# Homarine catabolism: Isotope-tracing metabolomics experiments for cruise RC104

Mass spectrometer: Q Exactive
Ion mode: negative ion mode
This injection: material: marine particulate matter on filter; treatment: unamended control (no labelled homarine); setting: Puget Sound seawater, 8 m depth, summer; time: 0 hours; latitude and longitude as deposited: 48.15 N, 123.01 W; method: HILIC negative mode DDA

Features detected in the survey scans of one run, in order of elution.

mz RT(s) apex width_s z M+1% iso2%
72.9418 625 3.7e5 43 - - -
94.9237 628 4.7e5 19 - - -
145.0509 629 1.4e5 12 - - -
70.9447 630 4.5e5 41 - - -
289.0693 637 2.8e5 17 1 14 33
146.8656 637 2.2e5 30 - - -
248.0512 637 1.0e5 51 1 16 -
61.9870 640 4.5e6 60 - - -
131.8888 642 7.0e5 40 - - -
111.9255 643 1.1e5 66 - - -
61.1150 643 9.7e4 19 - - -
156.9108 644 2.5e5 78 - - -
61.0007 644 1.2e5 10 - - -
130.8880 646 6.8e6 64 1 11 40
128.8909 646 5.9e6 63 1 12 -
157.9072 646 1.6e6 78 1 11 -
134.8824 646 3.5e5 63 1 10 12
144.8686 646 2.2e5 54 - - -
110.9247 648 8.4e5 70 - - -
155.9100 649 2.1e6 79 - - -
61.0005 649 1.3e5 24 - - -
126.9024 649 1.2e5 55 - - -
154.0169 650 2.0e5 45 - - -
146.8656 650 1.9e5 24 - - -
97.9718 650 1.3e5 65 - - -
245.0427 654 3.1e5 27 1 8 -
96.9684 657 1.1e7 69 - - -
98.9655 657 4.4e6 69 - - -
128.8993 657 9.6e4 59 - - -
135.0287 658 1.3e5 38 - - -
112.9218 659 5.8e5 67 - - -
159.9044 659 3.3e5 78 - - -
224.8114 663 1.2e5 30 - - -
226.8085 664 1.0e5 26 - - -
164.8384 665 1.4e5 75 - - -
108.9362 665 1.0e5 50 - - -
92.9586 667 4.8e5 75 - - -
162.8412 668 1.6e5 41 - - -
94.9555 668 1.3e5 82 - - -
61.0008 668 9.7e4 14 - - -
209.9484 673 1.7e5 7 1 13 14
197.8072 674 6.2e5 17 - - -
195.8101 674 4.6e5 17 - - -
132.8667 674 3.7e5 47 - - -
199.8043 674 3.0e5 17 - - -
170.8323 674 1.4e5 24 - - -
214.0807 676 1.2e5 13 1 12 -
150.9494 676 1.0e5 11 - - -
75.9933 678 1.8e5 14 - - -
115.0024 681 2.3e5 47 - - -
214.0805 681 1.4e5 10 1 10 -
96.9761 683 1.4e5 8 - - -
124.0061 689 8.2e5 21 1 3 5
214.0808 689 1.2e5 9 - - -
94.9793 690 6.2e6 25 - - -
172.9570 690 2.2e5 13 - - -
96.9761 690 2.0e5 13 - - -
61.0006 690 1.1e5 11 - - -
76.9687 691 3.9e5 23 - - -
95.9788 691 3.0e5 25 1 15 -
128.0313 691 2.2e5 21 - - -
134.9594 691 1.3e5 22 1 12 13
214.0809 698 1.3e5 12 - - -
61.0008 698 9.7e4 7 - - -
74.9925 700 1.6e6 206 - - -
81.0445 703 1.5e5 159 - - -
134.9807 707 1.6e5 194 - - -
214.0807 708 1.2e5 13 1 14 -
165.0184 710 1.6e5 36 - - -
76.9900 717 2.7e5 128 - - -
190.9741 720 1.7e5 191 - - -
133.9839 721 1.4e5 194 - - -
132.9831 722 5.9e5 194 - - -
214.0809 724 1.2e5 18 - - -
107.0350 728 2.2e5 10 1 7 -
61.0007 730 1.0e5 11 - - -
214.0479 735 1.9e5 18 1 8 -
61.0004 735 1.2e5 21 - - -
186.0250 738 1.6e5 22 - - -
146.0447 740 1.7e6 21 1 5 -
128.0341 740 1.5e5 22 - - -
102.0547 741 2.3e5 22 - - -
317.0544 749 3.3e5 18 1 10 5
61.0007 754 1.1e5 5 - - -
61.9953 755 1.4e6 5 - - -
214.0807 758 1.3e5 7 - - -
61.0005 760 1.1e5 16 - - -
117.0180 773 1.7e5 22 - - -
132.0290 775 1.2e5 25 - - -
145.0509 779 1.1e5 4 - - -
61.0006 793 1.1e5 16 - - -
214.0808 794 1.3e5 9 - - -
100.9843 796 1.0e5 165 - - -
145.0508 804 1.2e5 8 - - -
76.9900 807 2.3e5 75 - - -
214.0808 808 1.2e5 11 - - -
61.9870 810 1.4e6 76 - - -
165.0183 810 3.1e5 22 - - -
103.0024 810 9.9e4 37 - - -
212.0546 812 1.0e5 41 - - -
212.0937 819 1.1e5 21 - - -
206.9517 822 1.2e5 127 - - -
83.0237 825 3.1e5 26 - - -
145.0509 825 1.3e5 21 - - -
133.0130 828 3.2e5 30 - - -
148.9608 843 2.5e5 191 1 15 -
61.0005 846 1.1e5 8 - - -
140.9644 850 1.6e5 192 - - -
214.0810 851 1.4e5 44 - - -
61.0007 851 1.1e5 8 - - -
172.9759 851 1.1e5 123 - - -
61.9870 854 1.3e6 15 - - -
61.0004 854 1.1e5 5 - - -
145.0508 859 1.3e5 17 - - -
106.0397 860 1.3e6 26 1 5 1
90.9700 860 1.2e6 201 - - -
109.0394 860 4.1e5 26 - - -
132.0555 860 2.2e5 72 - - -
91.0288 860 2.0e5 58 - - -
92.0241 860 1.2e5 17 - - -
136.0505 860 1.1e5 13 - - -
61.9870 868 1.7e6 6 - - -
61.1148 870 1.2e5 8 - - -
137.9396 872 1.6e5 5 - - -
83.0238 873 4.2e5 5 - - -
96.9423 873 1.8e5 4 - - -
145.0509 873 1.3e5 9 - - -
150.0661 873 1.0e5 3 - - -
61.0005 874 5.3e5 6 - - -
152.9166 874 6.4e5 34 - - -
118.9408 874 5.4e5 38 - - -
61.0168 874 3.0e5 5 - - -
61.0360 874 2.1e5 8 - - -
96.7123 875 7.7e5 7 - - -
61.1150 875 6.3e5 5 - - -
96.9405 875 2.5e5 8 - - -
218.8934 875 2.0e5 6 - - -
61.0364 875 1.2e5 10 - - -
136.9389 876 2.1e6 38 1 15 -
105.0445 876 1.1e5 9 - - -
96.9733 878 2.5e5 8 - - -
205.1591 878 1.6e5 11 - - -
88.0391 878 1.4e5 20 - - -
61.9870 878 2.9e6 19 - - -
96.9764 878 7.8e5 7 - - -
61.0006 878 6.5e5 18 - - -
107.0350 878 4.1e5 15 - - -
214.0812 878 2.7e5 40 - - -
96.9469 878 2.5e5 21 - - -
96.9445 878 2.4e5 20 - - -
98.9652 878 2.3e5 8 - - -
198.9183 878 1.7e5 18 - - -
82.0285 878 1.6e5 9 - - -
218.9047 878 1.2e5 8 - - -
158.0073 878 1.0e5 7 - - -
62.9960 879 5.4e6 35 - - -
96.9420 880 5.4e5 5 - - -
174.9366 880 2.0e5 20 - - -
96.9083 881 9.5e5 6 - - -
96.9762 881 8.8e5 5 - - -
96.9409 881 7.7e5 12 - - -
97.0096 881 4.2e5 3 - - -
97.0472 881 2.8e5 12 - - -
96.9719 881 2.4e5 20 - - -
61.9952 882 6.7e6 34 - - -
106.0398 882 2.1e6 5 - - -
196.9309 882 1.1e6 21 - - -
97.0088 882 8.8e5 12 - - -
61.0168 882 5.8e5 16 - - -
96.9436 882 4.6e5 10 - - -
198.9268 882 1.7e5 17 - - -
216.9089 883 1.1e6 23 - - -
176.9160 883 9.6e5 17 - - -
213.0743 883 2.2e5 218 - - -
215.0093 883 1.4e5 20 - - -
457.8890 883 1.2e5 6 - - -
96.9587 884 5.8e8 21 1 0 5
97.9581 884 4.7e6 20 - - -
314.8642 884 2.7e6 20 1 19 18
138.9364 884 2.9e5 21 - - -
100.9587 884 2.4e5 15 - - -
218.8937 884 2.1e5 18 - - -
214.0786 884 1.8e5 13 - - -
294.8903 884 1.5e5 16 - - -
390.8620 884 1.3e5 7 - - -
61.0149 884 1.1e5 32 - - -
194.9267 885 8.0e7 21 1 0 9
195.9261 885 1.3e6 18 - - -
79.9561 885 1.2e6 18 - - -
292.8948 885 7.3e5 15 - - -
330.8417 885 6.8e5 18 - - -
232.8740 885 4.9e5 23 - - -
412.8313 885 3.8e5 16 - - -
435.9197 885 3.4e5 18 - - -
414.8281 885 1.1e5 22 - - -
96.7126 886 9.2e5 11 - - -
97.2057 886 8.9e5 16 - - -
97.0475 886 4.8e5 5 - - -
96.8696 886 4.7e5 3 - - -
61.1150 886 4.7e5 11 - - -
